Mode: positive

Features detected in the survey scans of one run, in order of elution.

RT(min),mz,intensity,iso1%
3.33,141.962,4.3e1,-
3.34,170.063,9.2e0,-
3.34,116.978,5.1e0,-
3.35,757.207,1.6e1,50
3.35,112.014,1.2e1,-
3.36,128.954,4.9e1,-
3.36,263.147,1.5e1,-
3.36,447.254,6.7e0,-
3.37,142.958,5.1e0,-
3.37,102.012,1.6e1,-
3.37,100.508,9.1e0,-
3.38,599.152,1.9e1,-
3.39,190.055,1.2e1,-
3.39,112.019,1.2e1,-
3.41,130.005,1.7e1,-
3.42,186.957,3.1e1,-
3.42,169.979,1.4e1,-
3.42,115.964,1.1e1,-
3.42,143.035,6.1e0,-
3.44,130.964,3.9e1,-
3.44,111.524,5.1e0,-
3.46,130.008,1.0e1,-
3.47,143.033,1.0e1,-
3.49,141.958,4.1e1,11
3.49,112.956,1.3e1,-
3.50,128.951,5.0e1,-
3.50,111.018,2.4e1,-
3.51,110.018,1.5e1,-
3.52,111.986,1.4e1,-
3.53,143.961,7.1e0,-
3.53,139.994,6.1e0,-
3.53,129.954,6.1e0,-
3.53,102.091,5.1e0,-
3.54,171.146,5.1e0,-
3.55,114.967,1.1e1,-
3.55,117.931,9.1e0,-
3.55,130.160,8.5e0,-
3.55,109.064,4.9e0,-
3.55,406.160,4.2e0,-
3.57,156.975,1.1e1,-
3.58,169.980,1.5e1,-
3.59,154.989,1.9e1,-
3.60,158.002,2.2e1,-
3.60,143.037,9.1e0,-
3.62,563.138,5.1e1,-
3.62,112.016,1.7e1,-
3.62,693.059,1.3e1,-
3.63,176.970,5.1e0,-
3.64,436.173,4.6e1,-
3.64,126.955,4.5e0,-
3.64,111.985,1.7e1,-
3.66,171.992,9.5e0,-
3.66,584.172,8.1e0,-
3.67,136.070,5.1e0,-
3.67,457.101,4.1e0,-
3.68,112.962,9.2e0,-
3.69,449.113,2.4e1,-
3.69,169.978,1.2e1,-
3.69,145.925,1.0e1,-
3.70,436.180,3.6e1,-
3.70,258.882,6.1e0,-
3.70,141.959,4.8e1,-
3.70,100.509,1.2e1,-
3.71,147.044,3.0e1,-
3.71,114.972,1.3e1,-
3.72,158.005,2.8e1,-
3.73,110.019,1.1e1,-
3.75,143.959,8.1e0,-
3.75,668.339,6.6e0,-
3.76,145.932,1.7e1,-
3.77,112.968,7.1e0,-
3.79,102.013,1.6e1,-
3.80,603.123,4.2e1,-
3.81,338.545,3.5e1,-
3.81,318.540,9.1e0,-
3.81,597.143,4.3e1,-
3.81,614.138,4.2e1,-
3.81,177.057,9.1e0,-
3.82,339.037,1.5e1,-
3.82,619.576,7.1e0,-
3.82,117.940,7.1e0,-
3.83,158.001,2.6e1,-
3.83,606.078,6.1e0,-
3.84,130.009,1.1e1,-
3.86,410.181,1.1e1,-
3.86,126.954,7.6e0,-
3.86,112.956,1.2e1,-
3.87,339.549,1.2e1,-
3.88,186.955,2.9e1,-
3.89,110.024,9.1e0,-
3.90,154.988,1.0e1,-
3.91,618.056,1.8e1,-
3.92,209.154,3.3e1,-
3.92,169.048,1.2e1,-
3.93,186.956,3.5e1,-
3.93,545.031,1.9e1,-
3.93,649.102,1.9e1,-
3.93,617.268,6.4e0,-
3.94,612.380,3.1e1,-
3.94,1276.228,2.2e1,-
3.94,665.583,1.2e1,-
3.94,754.052,1.0e1,-
3.94,333.536,6.1e0,-
3.96,663.088,1.3e1,-
3.97,102.018,1.7e1,-
3.97,130.008,1.3e1,-
3.97,114.966,7.2e0,-
3.98,727.198,4.8e1,-
3.98,216.009,5.1e0,-
3.99,291.175,2.6e1,-
4.00,186.959,3.0e1,-
4.00,112.954,9.2e0,-
4.00,102.093,7.1e0,-
4.01,158.005,2.8e1,-
4.02,112.015,1.7e1,-
4.02,110.017,1.4e1,-
4.02,145.934,1.2e1,-
4.02,182.982,1.1e1,-
4.02,115.968,8.7e0,-
4.04,652.800,4.3e1,86
4.04,100.506,1.1e1,-
4.05,117.932,1.0e1,-
4.05,100.513,9.1e0,-
4.05,159.951,4.1e0,-
4.07,330.549,3.3e1,-
4.07,669.076,7.1e0,-
4.08,593.105,3.6e1,-
4.08,603.115,1.9e1,-
4.08,596.163,1.4e1,-
4.08,1520.260,1.1e1,-
4.11,139.975,6.1e0,-
4.12,322.179,2.9e1,-
4.13,169.051,1.2e1,-
4.14,130.013,1.6e1,-
4.14,151.038,3.7e1,-
4.14,159.101,2.9e1,-
4.14,143.033,1.2e1,-
4.14,143.960,9.1e0,-
4.16,182.973,1.2e1,-
4.17,664.067,3.1e1,-
4.17,115.964,8.6e0,-
4.18,331.053,1.4e1,-
4.18,569.240,1.1e1,-
4.19,310.037,1.8e1,-
4.19,100.509,9.1e0,-
4.20,186.957,4.2e1,-
4.21,130.012,1.4e1,-
4.21,114.972,1.2e1,-
4.22,158.002,3.1e1,-
4.22,177.048,1.3e1,-
4.23,102.019,1.2e1,-
4.24,100.511,9.1e0,-
4.24,603.110,8.1e0,-
4.24,102.096,5.1e0,-
4.25,159.962,1.3e1,-
4.25,116.976,7.1e0,-
4.26,237.190,4.1e1,-
4.26,111.020,3.5e1,-
4.30,617.132,3.1e1,-
4.30,651.098,2.8e1,-
4.30,945.659,1.2e1,-
4.30,518.201,1.0e1,-
4.33,611.160,1.8e1,-
4.33,115.964,1.5e1,-
4.35,111.986,1.7e1,-
4.35,112.961,1.5e1,-
4.35,159.965,1.0e1,-
4.36,102.013,1.3e1,-
4.36,154.994,9.1e0,-
4.38,611.151,1.7e1,-
4.39,186.960,3.6e1,-
4.39,105.031,1.9e1,-
4.39,110.021,1.5e1,-
4.40,102.097,5.1e0,-
4.41,117.941,8.0e0,-
4.41,139.983,1.2e1,-
4.42,841.117,3.6e1,-
4.42,340.049,2.1e1,-
4.43,647.154,4.3e1,-
4.43,100.507,9.9e0,-
4.44,624.164,2.1e1,-
4.44,558.032,8.1e0,-
4.46,110.015,1.2e1,-
4.46,114.969,1.0e1,-
4.47,158.004,2.6e1,-
4.50,130.009,1.6e1,-
4.52,374.233,1.5e1,-
4.52,801.211,3.6e1,-
4.52,611.161,2.5e1,-
4.52,112.015,1.8e1,-
4.53,596.165,3.8e1,-
4.53,686.159,1.2e1,-
4.54,682.122,1.8e1,-
4.56,279.171,3.8e1,-
4.56,171.987,8.8e0,-
4.57,208.945,7.1e0,-
4.58,115.963,1.3e1,-
4.58,789.195,1.1e1,-
4.59,757.191,4.1e1,-
4.59,579.157,1.1e1,-
4.59,139.025,6.1e0,-
4.60,111.984,1.7e1,-
4.60,143.114,1.1e1,-
4.61,102.013,1.6e1,-
4.61,788.220,1.5e1,-
4.63,171.992,1.3e1,-
4.63,139.025,6.1e0,-
4.63,112.017,1.5e1,-
4.64,110.014,1.5e1,-
4.65,158.005,3.0e1,-
4.66,539.230,1.7e1,-
4.66,324.121,1.6e1,-
4.66,111.525,5.9e0,-
4.68,186.959,4.4e1,-
4.68,787.196,4.8e1,43
4.68,241.886,1.0e1,-
4.69,114.970,1.3e1,-
4.70,112.956,1.1e1,-
4.71,595.153,2.9e1,-
4.71,130.005,1.4e1,-
4.73,225.042,9.1e0,-
4.74,110.018,1.1e1,-
4.74,115.965,1.3e1,-
4.74,102.012,1.3e1,-
4.74,139.022,7.1e0,-
4.75,110.021,1.8e1,-
4.76,100.507,1.3e1,-
4.77,117.928,9.2e0,-
4.77,111.518,6.5e0,-
4.78,186.956,3.8e1,-
4.80,126.961,6.1e0,-
4.81,159.966,1.5e1,-
4.82,112.017,1.8e1,-
4.83,595.174,2.8e1,-
4.83,102.089,9.1e0,-
4.85,679.088,2.8e1,-
4.85,815.189,1.9e1,-
4.85,158.002,4.2e1,-
4.85,678.080,3.4e1,-
4.85,800.205,3.3e1,-
4.85,813.179,2.0e1,-
4.85,833.213,1.8e1,-
4.87,1594.290,2.3e1,-
4.87,111.988,2.2e1,-
4.88,147.043,3.2e1,-
4.88,795.143,2.6e1,-
4.88,565.155,8.1e0,-
4.89,145.925,1.3e1,-
4.90,775.258,2.7e1,-
4.90,648.056,2.5e1,-
4.90,156.971,1.2e1,-
4.90,143.041,6.7e0,-
4.91,385.133,3.1e1,-
4.92,595.158,2.0e1,-
4.94,141.961,4.7e1,-
4.95,139.985,1.1e1,-
4.96,225.078,1.3e1,-
4.96,102.016,1.3e1,-
4.96,568.163,7.1e0,-
4.97,158.006,2.8e1,-
4.97,794.251,5.1e0,-
4.98,624.263,1.9e1,-
4.98,159.964,1.3e1,-
4.99,115.964,1.8e1,-
4.99,126.956,7.1e0,-
4.99,143.043,7.1e0,-
5.00,347.075,2.2e1,-
5.00,111.976,1.6e1,-
5.00,114.973,1.2e1,-
5.00,596.150,8.1e0,-
5.00,142.962,7.1e0,-
5.01,671.181,3.5e1,-
5.01,186.953,3.2e1,-
5.01,594.252,2.6e1,-
5.01,169.978,1.5e1,-
5.04,569.315,3.7e1,-
5.05,331.086,2.2e1,-
5.05,129.951,5.1e0,-
5.06,110.019,1.4e1,-
5.06,117.959,6.9e0,-
5.07,655.188,3.7e1,-
5.07,112.016,2.2e1,-
5.07,154.991,1.4e1,-
5.08,141.958,4.9e1,-
5.08,130.007,1.5e1,-
5.10,100.508,1.3e1,-
5.11,102.012,1.7e1,-
5.12,113.013,4.3e0,-
5.12,594.269,2.7e1,-
5.12,112.013,1.7e1,-
5.13,171.993,1.6e1,-
5.14,317.024,3.9e1,-
5.15,552.243,1.8e1,44
5.16,803.220,1.8e1,-
5.18,159.964,1.6e1,-
5.18,639.181,4.2e1,-
5.20,115.967,1.7e1,-
5.20,601.166,7.1e0,-
5.21,149.955,8.1e0,-
5.23,186.954,4.9e1,-
5.23,145.928,1.3e1,-
5.23,778.261,6.1e0,-
5.23,111.518,8.1e0,-
5.23,126.952,6.1e0,-
5.24,112.015,2.2e1,-
5.25,102.092,1.2e1,-
5.25,117.963,8.1e0,-
5.27,862.189,1.8e1,-
5.27,143.961,7.1e0,-
5.27,878.143,7.1e0,-
5.27,165.978,5.1e0,-
5.28,128.950,4.8e1,-
5.28,149.024,8.1e0,-
5.29,112.957,1.2e1,-
5.30,757.191,2.4e1,-
5.31,522.252,2.3e1,-
5.31,494.338,2.2e1,-
5.31,111.521,6.8e0,-
5.32,771.207,1.2e1,-
5.33,464.131,3.4e1,-
5.33,159.967,1.4e1,-
5.35,133.105,3.4e1,-
5.37,139.023,5.1e0,-
5.38,145.927,1.5e1,-
5.39,141.003,5.8e0,-
5.40,835.255,1.8e1,-
5.40,815.199,6.1e0,-
5.42,186.956,4.4e1,-
5.44,775.208,1.6e1,-
5.44,100.508,1.1e1,-
5.44,113.016,6.1e0,-
5.45,111.984,2.3e1,-
5.45,465.240,5.1e0,-
5.46,719.200,2.6e1,-
5.46,159.967,1.2e1,-
5.48,114.972,1.1e1,-
5.49,741.215,6.1e0,-
5.50,241.883,9.7e0,-
5.51,158.003,4.1e1,-
5.51,258.890,7.1e0,-
5.52,331.078,3.7e1,-
5.54,759.198,3.2e1,-
5.54,112.956,1.3e1,-
5.55,755.232,2.4e1,-
5.56,149.955,6.1e0,-
5.56,128.955,4.7e1,-
5.56,801.213,2.7e1,-
5.57,557.160,3.1e1,-
5.57,159.969,1.8e1,-
5.58,128.951,5.1e1,-
5.58,113.015,7.1e0,-
5.59,156.969,1.2e1,-
5.59,102.093,5.1e0,-
5.60,143.040,5.1e0,-
5.61,169.977,1.6e1,-
5.61,182.981,1.2e1,-
5.61,114.971,1.3e1,-
5.61,143.956,1.1e1,-
5.62,112.016,2.6e1,-
5.62,137.986,8.1e0,-
5.63,115.966,1.6e1,-
5.64,110.017,2.3e1,-
5.65,719.208,3.6e1,-
5.65,660.193,3.6e1,-
5.66,223.991,8.1e0,-
5.67,102.013,1.6e1,-
5.69,182.959,1.4e1,-
5.69,100.509,1.3e1,-
5.71,114.974,8.9e0,-
5.72,117.964,8.0e0,-
5.73,579.137,1.8e1,-
5.73,130.008,1.6e1,-
5.74,143.959,1.2e1,-
5.76,158.003,3.1e1,-
5.77,213.151,2.7e1,-
5.77,111.981,2.3e1,-
5.77,159.963,1.7e1,-
5.77,772.194,1.2e1,-
5.78,115.967,2.0e1,-
5.78,145.932,1.3e1,-
5.78,330.070,1.2e1,-
5.78,117.935,8.1e0,-
5.80,111.517,8.5e0,-
5.81,169.979,2.1e1,-
5.82,112.960,1.4e1,-
5.82,130.012,1.3e1,-
5.82,102.090,5.1e0,-
5.83,115.961,1.2e1,-
5.83,559.158,9.1e0,-
5.85,149.951,6.9e0,-
5.86,114.969,1.1e1,-
5.87,227.026,1.6e1,-
5.87,130.007,1.6e1,-
5.87,159.967,1.5e1,-
5.89,112.015,2.6e1,-
5.89,171.147,1.0e1,-
5.91,169.973,1.6e1,-
5.93,237.957,4.5e1,-
5.93,139.037,2.3e1,-
5.93,110.521,5.1e0,-
